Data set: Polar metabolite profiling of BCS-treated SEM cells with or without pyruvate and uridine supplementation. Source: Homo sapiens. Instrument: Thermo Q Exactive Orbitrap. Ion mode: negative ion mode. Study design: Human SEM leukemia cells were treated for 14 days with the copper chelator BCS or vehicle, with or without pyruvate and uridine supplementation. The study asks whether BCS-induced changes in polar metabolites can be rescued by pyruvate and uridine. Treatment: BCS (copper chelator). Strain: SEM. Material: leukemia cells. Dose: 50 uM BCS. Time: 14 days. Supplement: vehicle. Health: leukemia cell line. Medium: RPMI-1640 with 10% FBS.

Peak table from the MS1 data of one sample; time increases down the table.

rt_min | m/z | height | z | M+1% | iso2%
7.21 | 518.962 | 4.1e5 | 1 | 23 | 20
7.21 | 203.020 | 3.0e5 | - | - | -
7.21 | 122.007 | 3.0e5 | - | - | -
7.21 | 171.066 | 2.1e5 | - | - | -
7.21 | 319.048 | 2.0e5 | - | - | -
7.21 | 318.933 | 1.8e5 | - | - | -
7.21 | 126.020 | 1.7e5 | - | - | -
7.21 | 201.113 | 1.4e5 | - | - | -
7.21 | 256.046 | 1.3e5 | - | - | -
7.21 | 151.051 | 1.2e5 | - | - | -
7.21 | 167.992 | 1.1e5 | - | - | -
7.21 | 288.975 | 1.1e5 | - | - | -
7.21 | 296.476 | 1.1e5 | - | - | -
7.21 | 109.041 | 1.1e5 | - | - | -
7.21 | 229.083 | 8.3e4 | - | - | -
7.21 | 163.061 | 8.0e4 | - | - | -
7.21 | 345.024 | 7.0e4 | - | - | -
7.21 | 293.051 | 6.8e4 | - | - | -
7.21 | 318.064 | 6.1e4 | - | - | -
7.21 | 450.949 | 6.1e4 | - | - | -
7.23 | 350.976 | 1.3e6 | - | - | -
7.23 | 426.938 | 1.2e6 | - | - | -
7.23 | 380.986 | 1.0e6 | 1 | 14 | -
7.23 | 275.979 | 8.3e5 | - | - | -
7.23 | 276.987 | 7.2e5 | - | - | -
7.23 | 398.959 | 4.9e5 | - | - | -
7.23 | 245.015 | 4.7e5 | - | - | -
7.23 | 406.993 | 4.2e5 | 1 | 23 | -
7.23 | 408.060 | 4.0e5 | - | - | -
7.23 | 416.946 | 3.7e5 | - | - | -
7.23 | 407.027 | 2.9e5 | - | - | -
7.23 | 427.055 | 2.6e5 | - | - | -
7.23 | 373.022 | 2.1e5 | - | - | -
7.23 | 423.059 | 1.8e5 | - | - | -
7.23 | 425.003 | 1.6e5 | - | - | -
7.23 | 304.067 | 1.3e5 | - | - | -
7.23 | 596.979 | 1.0e5 | - | - | -
7.23 | 407.063 | 1.0e5 | - | - | -
7.23 | 334.995 | 7.8e4 | - | - | -
7.23 | 378.031 | 5.9e4 | - | - | -
